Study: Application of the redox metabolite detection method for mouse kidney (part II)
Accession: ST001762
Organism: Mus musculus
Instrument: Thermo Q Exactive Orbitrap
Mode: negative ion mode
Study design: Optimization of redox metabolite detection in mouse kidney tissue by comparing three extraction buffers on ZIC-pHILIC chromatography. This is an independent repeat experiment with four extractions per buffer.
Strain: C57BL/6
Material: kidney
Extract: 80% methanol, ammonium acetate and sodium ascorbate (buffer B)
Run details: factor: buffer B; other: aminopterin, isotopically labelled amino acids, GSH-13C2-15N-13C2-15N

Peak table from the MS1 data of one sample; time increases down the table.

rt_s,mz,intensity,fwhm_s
581,405.066,1.6e5,7
581,560.082,1.3e5,10
581,201.004,1.3e5,19
581,297.037,9.0e4,15
581,331.055,6.8e4,10
581,267.072,6.0e4,13
581,182.010,5.9e4,12
581,239.140,5.7e4,54
581,552.119,5.5e4,6
581,247.039,5.3e4,4
581,234.979,4.9e4,4
581,544.117,4.6e4,4
582,311.169,8.5e4,12
582,146.041,3.8e5,6
582,423.030,2.6e5,13
582,320.011,1.5e5,11
582,260.089,1.3e5,10
582,522.170,1.2e5,8
582,215.046,9.0e4,12
582,145.999,8.3e4,7
582,440.154,7.7e4,6
582,620.124,6.8e4,6
582,529.118,5.0e4,6
582,419.047,4.7e4,7
584,451.087,2.3e5,10
584,361.102,2.1e5,9
584,201.981,9.3e4,12
584,388.014,8.8e4,10
584,247.094,8.2e4,3
584,325.185,8.1e4,36
584,149.097,6.9e4,6
584,335.003,6.9e4,9
584,320.063,5.8e4,4
584,326.041,4.7e4,4
585,234.026,6.9e4,18
585,429.105,4.1e5,9
585,236.031,3.9e5,15
585,142.051,2.4e5,13
585,224.023,1.7e5,10
585,329.112,1.6e5,9
